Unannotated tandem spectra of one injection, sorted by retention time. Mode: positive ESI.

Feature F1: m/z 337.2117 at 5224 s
#peak_mz Abund
319.3676 100
295.3134 30
320.3559 18
165.0183 16
261.2253 14
264.9789 11
279.1465 10
159.1229 9
167.0152 8
179.0171 8
274.9724 7
263.2515 5
121.0891 5
126.1399 5
309.1703 4
293.2389 4
209.2128 4
104.9925 3

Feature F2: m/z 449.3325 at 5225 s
#peak_mz Abund
290.1956 100
291.2299 87
85.1177 50
308.3150 38
309.2457 37
99.0904 30
289.3220 23
143.1443 14
431.2386 13
307.1897 13
371.2774 7
149.0737 7
197.0839 6
151.1157 5
82.9838 4
337.6553 4
391.2726 4
393.0990 4
392.1584 3
433.2632 3
281.3365 3
441.4284 3

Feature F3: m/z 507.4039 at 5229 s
#peak_mz Abund
282.9771 100
191.1068 86
238.9816 63
181.8488 61
286.3079 55
235.1549 53
214.9375 51
90.9998 48
107.1373 47
416.2393 46
131.1496 44

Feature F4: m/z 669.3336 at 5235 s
#peak_mz Abund
652.2676 100
295.2245 64
340.0887 19
552.7659 13
550.8019 10
311.3730 8
609.7813 6
610.9957 5
650.5496 5
534.9197 4
283.3538 4
436.2136 3
366.0320 3
584.2602 2
417.0016 2
284.2844 2
583.2773 2
611.7418 2
380.1461 2
606.8986 2
357.4298 2
423.3494 2

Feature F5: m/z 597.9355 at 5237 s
#peak_mz Abund
537.8311 100
581.5593 76
580.5722 63
579.4237 40
539.4402 27
428.1319 25
256.2090 25
468.4118 22
458.4559 19
466.5152 19
379.9933 19
469.3224 18
566.1530 17
257.1203 17
274.0902 17
181.1725 16
512.3451 15
453.3523 15
538.8207 15
540.2780 14
510.2773 14
354.1542 14

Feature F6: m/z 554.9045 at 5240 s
#peak_mz Abund
537.8586 100
536.5532 9
470.3226 8
469.3902 7
270.3360 4
297.3704 3
538.6398 3
497.2366 2
496.4387 2
296.3432 2
325.0738 1
281.0808 1
509.6060 1
534.6316 1
285.6873 1

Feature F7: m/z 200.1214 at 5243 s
#peak_mz Abund
183.1859 100
140.1570 77
160.0917 35
158.9914 32
57.0439 31
182.1365 31
158.1339 29
103.1355 22
102.1387 15
98.1227 13
136.0333 8
143.1825 5
67.9367 5
153.0947 5

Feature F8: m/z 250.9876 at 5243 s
#peak_mz Abund
241.9876 100
250.9878 63
223.9770 23
153.0697 2
176.0526 2
167.9932 2
233.1168 2
245.9665 1
121.1141 1

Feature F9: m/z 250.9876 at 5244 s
#peak_mz Abund
233.2300 100
137.1137 12
209.0546 11
191.2366 10
223.2688 7
176.1051 7
163.1444 6
195.2275 5
148.9714 5
180.1695 4
155.0970 3
193.1464 3
209.9831 2
121.9985 2
187.2249 2
121.0444 2
206.2645 2
84.0696 2
139.1451 1

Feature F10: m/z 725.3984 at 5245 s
#peak_mz Abund
666.5428 100
608.6800 78
707.8014 70
706.8488 47
667.4925 39
708.5593 39
340.1598 26
627.5431 25
594.6682 16
638.7958 14
466.5646 14
364.4043 14
593.0646 13
578.6995 13
709.2006 13
365.4441 12
597.5278 12
665.5312 12
576.2755 11
459.4385 11
668.5003 10
687.0907 10

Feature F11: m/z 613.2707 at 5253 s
#peak_mz Abund
596.3321 100
595.6212 40
340.0490 29
358.0351 26
594.7596 18
553.4001 16
357.1744 12
264.2850 11
551.0155 9
275.2867 8
586.3833 8
478.3718 7
578.6068 6
454.8977 6
307.1675 6
477.1095 6
356.2189 6
427.2982 6
221.2517 5
497.8386 5
293.2439 5
537.5134 5

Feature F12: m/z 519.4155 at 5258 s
#peak_mz Abund
502.3426 100
501.3800 70
461.3840 32
434.1558 29
459.1995 28
435.0404 25
469.3694 23
475.5598 19
460.3122 18
405.2367 17
352.1552 17
432.1104 17
503.1969 17
492.4781 16
483.3631 15
468.5180 14
271.1451 13
111.1354 13
239.1494 12
339.0322 12
385.1870 12
405.9635 12

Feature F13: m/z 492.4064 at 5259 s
#peak_mz Abund
447.3159 100
474.4992 88
483.9593 44
431.9668 38
407.2606 30
357.2369 29
475.4576 28
449.3362 27
137.1368 24
457.2031 23
270.2525 23
390.0383 21
434.3581 20
338.9726 13
368.0031 12
470.9908 12
476.7028 12
358.1028 12
224.9179 12
309.1768 12
436.3264 11
421.7900 11

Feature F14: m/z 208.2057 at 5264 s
#peak_mz Abund
208.2061 100
208.1696 22
208.1370 1
207.1964 1
208.2460 1
208.0983 1

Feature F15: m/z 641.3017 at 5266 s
#peak_mz Abund
624.1957 100
267.2576 56
340.0834 20
622.9672 14
410.9665 3
583.4744 3
433.3377 3
611.4843 3
620.0668 2
284.2040 2
569.3190 2
595.4731 2
511.4817 2
584.6379 2
413.5076 2
438.4722 2
516.3416 2
375.4450 2
395.1246 2
381.2868 2
512.6102 2
451.3595 2

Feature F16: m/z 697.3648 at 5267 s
#peak_mz Abund
680.1373 100
323.4027 71
305.3367 23
340.1626 22
311.3646 18
580.7264 16
678.6411 16
599.6805 7
681.1243 6
433.4959 6
612.2449 5
231.2723 4
652.5378 4
573.6301 4
639.7740 4
480.5147 4
309.3318 3
566.8289 3
564.4799 3
283.2962 3
551.6099 3
373.3505 3

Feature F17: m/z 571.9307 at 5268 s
#peak_mz Abund
563.1810 100
554.6102 62
431.1523 47
553.5402 40
563.9516 39
355.2923 30
432.2868 29
383.2843 25
487.1594 22
555.4906 19
339.7361 15
486.2733 14
511.5385 13
411.4396 12
393.3626 12
514.5127 11
457.3716 10
483.1821 10
485.3876 9
536.5115 9
512.3766 9
509.2756 9

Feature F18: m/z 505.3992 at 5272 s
#peak_mz Abund
487.3813 100
497.0209 58
488.4592 37
371.3335 36
460.3966 31
447.3397 28
443.6855 26
469.6559 25
264.1241 22
239.1377 20
420.4838 20
489.1644 18
253.0642 17
472.3398 16
442.0046 15
254.1260 14
174.1968 12
251.0777 12
372.3723 11
297.1002 11
215.2737 11
456.0880 10

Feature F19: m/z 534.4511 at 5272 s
#peak_mz Abund
474.8723 100
415.8618 49
475.8731 23
288.9087 15
431.8575 14
347.9232 12
320.9253 10
296.3296 8
302.9081 8
300.9082 7
304.9023 6
423.4716 6
322.9091 6
470.1628 6
176.8040 6
495.7588 6
110.9699 6
155.0291 6
135.0947 6
434.3397 6

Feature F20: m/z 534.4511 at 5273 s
#peak_mz Abund
474.1328 100
516.4066 88
475.1860 67
476.1519 67
518.3276 61
517.3329 53
296.3618 51
493.9218 41
452.4347 26
416.3379 25
408.7387 23
450.1806 16
477.1190 15
479.5677 15
473.2719 14
352.0612 13
293.1946 13
300.9731 13
150.9543 12
417.1394 12
398.9159 12
254.1817 12

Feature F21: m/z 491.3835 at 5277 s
#peak_mz Abund
473.5616 100
270.2790 60
431.3738 57
433.2058 40
366.4409 28
445.4795 18
434.1933 16
383.2465 15
459.1619 15
435.3029 15
355.9638 14
379.2826 14
432.2891 13
390.9826 12
455.4678 11
405.6624 11
399.4233 11
415.3980 10
301.2263 10
457.4995 10
443.5100 9
173.0794 9

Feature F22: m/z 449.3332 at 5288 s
#peak_mz Abund
141.1438 100
290.2260 98
291.1726 86
142.1875 84
309.1747 56
289.1575 44
308.1476 39
143.1798 20
431.4337 17
307.2129 14
148.9601 10
371.3216 6
150.0469 6
151.0540 5
162.0000 5
287.8799 4
254.1658 4
391.0845 4
197.0346 3
432.9764 3
389.1515 3
432.3539 3

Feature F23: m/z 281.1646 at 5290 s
#peak_mz Abund
150.0269 100
151.0282 98
149.0230 67
281.1656 20
104.9917 13
169.0798 11
278.8983 10
152.0264 10
121.8446 10
193.0973 10

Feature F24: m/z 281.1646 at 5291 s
#peak_mz Abund
207.0572 100
206.0552 36
204.9522 20
151.0474 11
150.0627 11
263.2482 10
149.0018 7
264.3011 5
168.1172 2
105.0343 1
240.0623 1
238.0599 1
203.1912 1
171.1001 1
141.0854 1

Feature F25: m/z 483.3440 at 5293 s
#peak_mz Abund
483.3484 100
465.3146 7
466.3988 7
329.4037 5
330.2796 4
425.4209 3
475.2438 3
227.2106 2
343.1525 2
423.3302 2
399.4020 2
369.7538 1
426.3772 1
171.0867 1
307.1985 1
301.0265 1
302.2242 1
297.1575 1
448.4770 1
364.9728 1
283.2620 1
377.2018 1

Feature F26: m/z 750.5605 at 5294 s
#peak_mz Abund
390.3973 100
387.1080 75
733.1027 72
361.2654 57
364.2938 56
472.4202 42
707.0087 38
665.2642 33
720.7972 31
652.6014 31
663.6089 25
703.8624 24
715.9005 23
479.4253 21
709.3069 21
569.6496 21
604.2311 20
466.2568 20
712.8748 19
575.5529 18
462.4084 17
653.6096 17

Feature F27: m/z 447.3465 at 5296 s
#peak_mz Abund
289.1193 100
141.1327 93
307.1233 39
85.1123 29
99.0709 23
149.0687 8
288.1732 8
83.0957 2
167.0957 2
286.8154 1

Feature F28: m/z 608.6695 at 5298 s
#peak_mz Abund
590.6934 100
591.6827 69
352.4046 31
296.3203 21
552.3515 7
353.4388 7

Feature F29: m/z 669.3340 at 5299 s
#peak_mz Abund
652.3260 100
295.2705 97
651.6663 26
340.1039 20
550.8159 18
311.3634 17
552.6643 16
436.0488 12
650.7890 10
277.2771 9
609.8176 5
533.2574 5
551.7507 4
524.3992 4
425.5155 4
606.7100 3
661.4911 3
294.3417 3
454.6925 3
369.3872 3
566.9615 3
599.5344 3

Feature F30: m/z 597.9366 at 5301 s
#peak_mz Abund
537.6843 100
580.5153 95
579.5972 58
562.2407 36
513.2967 33
451.1617 31
466.3836 29
581.7230 27
540.6877 26
553.7936 22
487.4917 21
539.3184 21
478.4981 21
570.5988 20
462.2531 19
424.3352 18
569.7997 18
312.1741 17
485.3266 16
457.3741 15
399.1059 15
524.3277 14

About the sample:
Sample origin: Homo sapiens
Acquired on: LTQ Orbitrap Velos
Extract: MPLEx chloroform phase (lipids)
Material: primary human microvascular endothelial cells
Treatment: icMERS-CoV infection
Method: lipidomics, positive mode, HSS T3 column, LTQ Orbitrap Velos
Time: 36 h
Title: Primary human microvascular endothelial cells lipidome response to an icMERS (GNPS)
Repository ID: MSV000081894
